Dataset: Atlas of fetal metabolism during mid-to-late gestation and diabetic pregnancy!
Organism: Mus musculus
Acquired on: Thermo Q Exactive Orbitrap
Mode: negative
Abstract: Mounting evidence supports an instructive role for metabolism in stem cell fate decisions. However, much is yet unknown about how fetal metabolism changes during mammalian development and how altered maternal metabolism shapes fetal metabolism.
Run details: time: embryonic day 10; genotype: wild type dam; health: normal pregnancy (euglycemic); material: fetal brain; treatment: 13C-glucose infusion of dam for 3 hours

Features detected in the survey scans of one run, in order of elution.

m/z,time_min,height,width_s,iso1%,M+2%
182.0078,2.86,2.9e4,25,-,-
169.1214,2.86,2.7e4,31,-,-
215.0543,2.86,2.1e4,78,-,-
115.0017,2.92,9.4e4,31,-,-
158.0441,2.92,4.6e4,47,-,-
113.0337,2.92,4.4e4,41,-,-
151.0147,2.92,3.1e4,31,-,-
155.0079,2.92,2.5e4,47,-,-
215.1022,2.92,2.2e4,37,-,-
133.9899,2.97,2.9e5,31,-,-
138.0177,2.97,1.5e5,44,-,-
119.0697,2.97,6.8e4,28,-,-
263.0423,2.97,4.7e4,25,-,-
292.1386,2.97,4.0e4,47,-,-
166.0788,2.97,2.5e4,41,-,-
210.0426,2.97,2.2e4,19,-,-
277.1179,2.97,1.9e4,37,-,-
213.0105,2.97,1.8e4,34,-,-
746.5088,2.97,1.8e4,28,-,-
236.1719,2.97,1.8e4,66,-,-
136.9973,3.02,2.4e5,22,-,-
227.0655,3.02,1.7e5,31,24,-
198.0391,3.02,5.5e4,44,-,-
88.0468,3.02,3.6e4,47,-,-
445.0755,3.02,3.0e4,22,-,-
182.9455,3.02,2.7e4,54,-,-
197.9614,3.02,2.6e4,28,-,-
255.2175,3.02,2.4e4,19,-,-
249.0479,3.02,2.2e4,19,-,-
166.0641,3.02,2.2e4,72,-,-
255.0962,3.02,1.8e4,35,-,-
145.0124,3.02,1.8e4,35,-,-
265.0395,3.02,1.6e4,13,-,-
89.0501,3.02,1.4e4,19,-,-
204.0648,3.07,2.8e5,34,13,-
704.3887,3.07,5.7e4,25,41,-
230.1379,3.07,4.7e4,56,-,-
290.0614,3.07,4.6e4,28,-,-
186.1482,3.07,4.5e4,50,-,-
160.0960,3.07,4.2e4,53,-,-
281.0875,3.07,2.8e4,41,-,-
201.0861,3.07,2.7e4,44,-,-
182.9291,3.07,2.7e4,63,-,-
218.0054,3.07,2.6e4,34,-,-
152.0697,3.07,2.3e4,69,-,-
183.0283,3.07,2.1e4,28,-,-
100.0386,3.07,2.0e4,47,-,-
446.1752,3.12,1.7e5,28,27,-
252.0860,3.12,7.6e4,54,-,-
254.0785,3.12,7.1e4,38,-,-
186.0388,3.12,6.2e4,35,-,-
184.9661,3.12,5.4e4,57,-,-
207.0643,3.12,5.0e4,28,-,-
255.0873,3.12,4.7e4,41,-,-
136.9895,3.12,3.6e4,41,-,-
182.0442,3.12,2.9e4,41,-,-
438.1087,3.12,2.9e4,25,-,-
256.0758,3.12,2.7e4,28,-,-
168.9976,3.12,2.0e4,28,-,-
185.1166,3.12,1.9e4,63,-,-
313.1179,3.12,1.7e4,22,-,-
353.1002,3.12,1.4e4,15,-,-
154.0126,3.18,9.0e4,35,-,-
322.0750,3.18,7.7e4,57,-,-
146.0803,3.18,4.8e4,57,-,-
177.0749,3.18,3.6e4,54,-,-
103.0264,3.18,3.6e4,47,-,-
162.0212,3.18,3.5e4,41,-,-
215.0454,3.18,2.9e4,133,-,-
163.0697,3.23,1.2e5,44,13,-
89.0136,3.23,1.1e5,13,-,-
436.1117,3.23,8.1e4,38,-,-
182.9538,3.23,7.0e4,41,-,-
218.0652,3.23,6.6e4,41,-,-
218.0907,3.23,6.0e4,50,-,-
215.0658,3.23,3.6e4,69,-,-
451.1705,3.23,3.2e4,44,-,-
182.8964,3.23,2.4e4,53,-,-
163.0164,3.28,1.1e5,35,-,-
456.2324,3.28,4.6e4,38,-,-
162.0663,3.28,4.5e4,44,-,-
218.0930,3.28,4.5e4,50,-,-
239.0150,3.28,2.7e4,25,-,-
256.0576,3.28,2.1e4,41,-,-
107.0484,3.28,2.0e4,32,-,-
497.1958,3.28,1.7e4,22,-,-
244.0982,3.28,1.5e4,38,-,-
478.1217,3.28,1.3e4,19,-,-
281.0973,3.33,1.9e5,47,10,-
179.0332,3.33,1.5e5,38,-,-
142.9967,3.33,9.4e4,19,-,-
429.1884,3.33,9.2e4,50,20,-
139.0130,3.33,7.5e4,25,-,-
392.0663,3.33,7.5e4,35,-,-
259.0127,3.33,7.3e4,50,-,-
132.0106,3.33,6.0e4,38,-,-
262.0656,3.33,4.6e4,41,-,-
151.0107,3.33,2.6e4,25,-,-
87.0159,3.33,2.6e4,35,-,-
128.0084,3.33,2.4e4,22,-,-
219.0993,3.33,2.4e4,50,-,-
136.0055,3.33,2.3e4,28,-,-
86.0230,3.33,2.1e4,69,-,-
322.1057,3.33,2.1e4,25,-,-
344.1442,3.33,2.0e4,41,-,-
220.9345,3.33,1.9e4,54,-,-
244.1286,3.33,1.5e4,19,-,-
240.0837,3.38,2.1e5,47,13,-
218.0690,3.38,5.7e4,31,-,-
218.1389,3.38,5.4e4,35,-,-
400.0518,3.38,5.2e4,54,-,-
266.0879,3.38,4.8e4,41,-,-
184.9669,3.38,4.4e4,35,-,-
212.0004,3.38,4.1e4,22,-,-
459.1933,3.38,3.0e4,32,-,-
200.0002,3.38,2.6e4,47,-,-
218.1159,3.38,2.3e4,28,-,-
321.0787,3.38,2.0e4,50,-,-
485.1971,3.38,2.0e4,19,-,-
116.9268,3.44,1.3e5,13,-,-
462.1888,3.44,8.4e4,97,-,-
115.0018,3.44,8.1e4,22,-,-
198.0026,3.44,7.0e4,13,-,-
218.1108,3.44,5.0e4,50,-,-
180.0397,3.44,4.8e4,38,-,-
180.0318,3.44,4.2e4,60,-,-
445.1970,3.44,2.8e4,38,-,-
344.1094,3.44,2.6e4,28,-,-
86.9982,3.44,2.2e4,31,-,-
382.1265,3.44,1.7e4,19,-,-
87.0098,3.44,1.6e4,16,-,-
218.1462,3.44,1.3e4,31,-,-
73.0278,3.49,2.4e5,41,-,-
124.9991,3.49,9.9e4,44,-,-
221.0284,3.49,7.9e4,44,-,-
144.0283,3.49,7.0e4,57,-,-
440.1382,3.49,3.9e4,32,-,-
256.0922,3.49,3.5e4,41,-,-
133.0591,3.49,2.9e4,41,-,-
218.0810,3.49,2.2e4,35,-,-
361.1596,3.49,1.8e4,29,-,-
257.0764,3.49,1.8e4,28,-,-
109.0389,3.49,1.6e4,41,-,-
165.0540,3.49,1.5e4,22,-,-
120.9946,3.54,4.0e4,38,-,-
153.0286,3.54,3.2e4,57,-,-
243.0792,3.54,2.8e4,41,-,-
409.1804,3.54,2.5e4,32,-,-
165.0285,3.54,2.4e4,31,-,-
145.0592,3.54,1.7e4,32,-,-
71.0122,3.60,1.8e5,61,-,-
408.1122,3.60,1.7e5,25,16,-
88.0387,3.60,9.9e4,56,-,-
407.0125,3.60,3.8e4,16,-,-
138.9993,3.60,2.7e4,16,-,-
422.0716,3.60,2.5e4,28,-,-
411.0393,3.60,2.4e4,22,-,-
274.1105,3.60,1.8e4,47,-,-
463.1920,3.60,1.8e4,75,-,-
197.0185,3.60,1.6e4,44,-,-
432.1153,3.60,1.4e4,25,-,-
173.1165,3.60,1.4e4,13,-,-
164.0005,3.65,1.1e5,32,-,-
157.0487,3.65,9.1e4,74,-,-
400.0893,3.65,8.5e4,38,-,-
215.1271,3.65,8.4e4,69,-,-
110.9739,3.65,5.5e4,25,-,-
430.0941,3.65,3.8e4,25,-,-
371.0360,3.65,3.4e4,25,-,-
370.9527,3.65,3.1e4,25,-,-
184.9861,3.65,2.8e4,193,-,-
184.9508,3.65,2.5e4,57,-,-
166.0445,3.65,2.3e4,25,-,-
416.0981,3.65,2.2e4,16,-,-
182.9960,3.65,2.0e4,41,-,-
394.0899,3.65,1.8e4,13,-,-
178.9920,3.65,1.7e4,19,-,-
230.9845,3.65,1.2e4,25,-,-
385.1264,3.70,2.4e5,31,16,8
210.9843,3.70,7.9e4,35,-,-
182.9545,3.70,7.5e4,69,-,-
72.9914,3.70,5.7e4,41,-,-
187.9980,3.70,5.1e4,38,-,-
175.0593,3.70,4.6e4,64,-,-
301.0706,3.70,2.7e4,22,-,-
148.0055,3.70,2.5e4,25,-,-
400.9949,3.70,2.4e4,19,-,-
202.0704,3.70,2.2e4,66,-,-
400.1352,3.70,2.2e4,38,-,-
329.0103,3.70,1.9e4,16,-,-
100.0022,3.75,7.8e4,35,-,-
103.0500,3.75,7.5e4,16,-,-
103.0277,3.75,7.4e4,25,-,-
103.0418,3.75,5.9e4,22,-,-
190.0162,3.75,4.5e4,44,-,-
328.1051,3.75,3.0e4,34,-,-
373.0518,3.75,3.0e4,22,-,-
103.0344,3.75,2.4e4,57,-,-
250.9768,3.75,2.2e4,22,-,-
182.9556,3.81,6.8e4,29,-,-
147.0643,3.81,6.2e4,50,-,-
198.9524,3.81,4.6e4,114,-,-
379.1697,3.81,4.0e4,22,-,-
258.9193,3.81,3.0e4,105,-,-
400.1589,3.81,2.7e4,16,-,-
386.0378,3.81,2.6e4,19,-,-
184.9525,3.81,2.2e4,50,-,-
369.1312,3.81,1.6e4,16,-,-
112.0498,3.86,2.6e5,38,-,-
139.9970,3.86,1.8e5,28,-,-
298.1042,3.86,1.1e5,54,-,-
79.9552,3.86,6.6e4,32,-,-
173.0436,3.86,5.6e4,128,-,-
377.1033,3.86,3.9e4,34,-,-
179.0097,3.86,3.3e4,38,-,-
203.0308,3.86,2.4e4,32,-,-
103.0522,3.86,2.1e4,16,-,-
397.1258,3.86,2.0e4,12,-,-
167.0332,3.86,1.7e4,13,-,-
168.0228,3.91,2.0e5,28,-,-
168.0119,3.91,1.8e5,38,-,-
116.9266,3.91,1.1e5,15,-,-
193.0803,3.91,6.5e4,47,-,-
368.0270,3.91,4.4e4,22,-,-
208.0597,3.91,4.3e4,38,-,-
339.9810,3.91,4.0e4,31,-,-
74.0227,3.91,3.4e4,38,-,-
165.9921,3.91,2.8e4,31,-,-
216.0495,3.91,2.0e4,28,-,-
190.0702,3.96,3.3e5,47,14,21
92.0224,3.96,3.1e5,29,-,-
92.0413,3.96,2.4e5,22,-,-
235.0707,3.96,1.7e5,22,14,-
181.0253,3.96,8.9e4,50,-,-
103.0490,3.96,8.8e4,45,-,-
103.0267,3.96,8.3e4,38,-,-
92.0086,3.96,8.3e4,26,-,-
182.9873,3.96,8.1e4,32,-,-
164.0465,3.96,7.5e4,22,-,-
164.0625,3.96,5.8e4,19,-,-
316.1189,3.96,5.0e4,12,-,-
163.0382,3.96,4.8e4,28,-,-
279.0663,3.96,3.7e4,29,-,-
165.0671,3.96,3.6e4,16,-,-
249.1480,3.96,3.3e4,238,-,-
82.9523,3.96,2.8e4,12,-,-
171.0757,3.96,2.0e4,56,-,-
170.0188,3.96,2.0e4,25,-,-
201.0558,4.01,2.7e5,25,16,-
183.0409,4.01,1.5e5,41,-,-
147.0432,4.01,1.4e5,22,-,-
92.0386,4.01,1.1e5,16,-,-
92.0260,4.01,9.9e4,45,-,-
105.0449,4.01,9.8e4,35,-,-
296.0981,4.01,8.7e4,38,-,-
410.0849,4.01,8.2e4,25,-,-
115.0184,4.01,6.8e4,12,-,-
200.0593,4.01,5.7e4,22,-,-
338.0349,4.01,5.2e4,25,-,-
105.0425,4.01,5.0e4,45,-,-
121.0127,4.01,4.5e4,32,-,-
204.0620,4.01,3.8e4,26,-,-
411.1066,4.01,3.5e4,48,-,-
168.0566,4.01,2.8e4,209,-,-
178.0702,4.01,2.4e4,19,-,-
218.0440,4.01,2.3e4,12,-,-
193.0603,4.06,2.1e5,29,-,-
179.0572,4.06,1.4e5,54,-,-
92.0273,4.06,9.5e4,39,-,-
408.1385,4.06,7.5e4,23,-,-
150.0211,4.06,6.5e4,42,-,-
102.0364,4.06,5.5e4,278,-,-
287.9881,4.06,5.2e4,32,-,-
164.0335,4.06,5.0e4,35,-,-
121.0428,4.06,4.3e4,25,-,-
199.0365,4.06,4.2e4,38,-,-
269.9772,4.06,3.9e4,26,-,-
133.0295,4.06,3.7e4,32,-,-
197.0300,4.06,3.6e4,38,-,-
433.0704,4.06,3.4e4,13,-,-
258.0774,4.06,3.4e4,26,-,-
448.1731,4.06,3.3e4,48,-,-
167.0156,4.06,3.2e4,38,-,-
351.1303,4.06,3.1e4,22,-,-
224.0811,4.06,3.0e4,159,-,-
118.0288,4.06,2.3e4,20,-,-
260.1277,4.06,2.2e4,75,-,-
188.0500,4.12,1.8e5,26,-,-
92.0561,4.12,1.6e5,26,-,-
243.0606,4.12,8.4e4,35,-,-
93.0336,4.12,7.0e4,32,-,-
263.0926,4.12,6.5e4,29,-,-
350.1071,4.12,6.3e4,42,-,-
164.0561,4.12,5.4e4,35,-,-
192.9963,4.12,4.6e4,29,-,-
216.0859,4.12,4.2e4,54,-,-
404.1285,4.12,3.7e4,23,-,-
193.0488,4.12,3.1e4,42,-,-
188.0546,4.12,3.0e4,114,-,-
211.0068,4.12,2.9e4,32,-,-
250.1432,4.12,2.6e4,184,-,-
201.0507,4.12,2.6e4,26,-,-
178.0227,4.12,2.6e4,25,-,-
355.0955,4.12,2.6e4,29,-,-
178.0240,4.12,2.5e4,48,-,-
110.0341,4.12,2.3e4,64,-,-
164.9531,4.12,2.1e4,85,-,-
157.0599,4.12,2.0e4,95,-,-
89.0351,4.17,3.1e5,17,-,-
224.0206,4.17,1.4e5,20,-,-
270.9739,4.17,9.8e4,32,-,-
115.0018,4.17,8.6e4,45,-,-
232.0856,4.17,6.8e4,26,-,-
291.9943,4.17,5.9e4,26,-,-
377.1398,4.17,5.1e4,142,-,-
90.0028,4.17,4.5e4,26,-,-
328.0431,4.17,4.0e4,32,-,-
174.0389,4.17,3.6e4,39,-,-
187.0670,4.17,3.2e4,26,-,-
210.0788,4.17,2.8e4,241,-,-
273.9838,4.17,2.7e4,20,-,-
126.0290,4.17,2.7e4,32,-,-
80.0100,4.17,2.4e4,143,-,-
175.0230,4.17,2.3e4,39,-,-
276.9301,4.17,2.1e4,121,-,-
359.1227,4.22,2.7e5,48,29,-
221.0104,4.22,2.4e5,26,21,18
233.0821,4.22,2.4e5,26,19,-
245.0762,4.22,2.4e5,29,-,-
92.0240,4.22,1.4e5,39,-,-
115.0186,4.22,9.9e4,23,-,-
92.0451,4.22,9.8e4,17,-,-
239.0383,4.22,9.5e4,29,-,-
92.0373,4.22,7.9e4,39,-,-
236.0920,4.22,5.3e4,26,-,-
179.5587,4.22,4.7e4,38,-,-
137.9387,4.22,4.2e4,262,-,-
110.0229,4.22,4.0e4,39,-,-
330.1287,4.22,3.3e4,32,-,-
154.9454,4.22,2.9e4,23,-,-
382.0510,4.22,2.6e4,29,-,-
148.0596,4.22,2.4e4,29,-,-
125.0224,4.22,2.4e4,39,-,-
124.0055,4.22,1.9e4,48,-,-
92.0435,4.28,2.8e5,13,-,-
288.9843,4.28,2.2e5,32,-,-
172.9561,4.28,1.1e5,42,-,-
92.0096,4.28,9.7e4,20,-,-
162.0211,4.28,8.9e4,32,-,-
223.0376,4.28,8.5e4,29,-,-
182.9536,4.28,7.1e4,36,-,-
106.9418,4.28,6.7e4,20,-,-
174.0753,4.28,5.2e4,33,-,-
90.0038,4.28,4.7e4,29,-,-
166.0597,4.28,4.3e4,17,-,-
154.0239,4.28,3.8e4,39,-,-
219.0757,4.28,3.6e4,26,-,-
78.9937,4.28,3.0e4,20,-,-
92.0423,4.34,3.4e5,17,-,-
226.0816,4.34,2.5e5,33,17,-
239.1385,4.34,1.4e5,285,-,-
90.0236,4.34,1.1e5,36,-,-
205.0271,4.34,6.9e4,36,-,-
149.0540,4.34,6.5e4,26,-,-
145.0123,4.34,6.3e4,23,-,-
112.9592,4.34,4.8e4,247,-,-
188.0594,4.34,4.0e4,17,-,-
122.0706,4.34,3.7e4,39,-,-
217.0337,4.34,3.4e4,33,-,-
361.1483,4.34,1.8e4,162,-,-
89.0007,4.40,3.0e5,42,-,-
89.0282,4.40,2.9e5,23,-,-
90.0359,4.40,1.7e5,17,-,-
130.1014,4.40,1.3e5,39,-,-
396.0693,4.40,1.1e5,16,-,-
172.0596,4.40,9.6e4,36,-,-
135.0295,4.40,7.0e4,23,-,-
152.0207,4.40,5.5e4,13,-,-
197.0202,4.40,5.4e4,39,-,-
229.0917,4.40,4.6e4,29,-,-
291.0875,4.40,4.1e4,13,-,-
235.0377,4.40,3.3e4,23,-,-
207.0757,4.45,3.1e5,26,9,-
161.0436,4.45,2.0e5,39,-,-
89.0459,4.45,1.6e5,20,-,-
130.0906,4.45,8.7e4,32,-,-
270.1003,4.45,6.8e4,29,-,-
79.9553,4.45,6.8e4,67,-,-
149.0436,4.45,4.5e4,23,-,-
363.0884,4.45,4.2e4,23,-,-
144.0436,4.45,4.2e4,36,-,-
301.9985,4.45,4.0e4,13,-,-
372.1024,4.45,3.6e4,13,-,-
418.1626,4.45,3.3e4,13,-,-
243.1221,4.45,3.0e4,55,-,-
152.9999,4.45,2.9e4,23,-,-
128.0490,4.45,2.8e4,35,-,-
386.1795,4.45,2.7e4,61,-,-
322.1124,4.45,2.7e4,33,-,-
166.0642,4.45,2.6e4,105,-,-
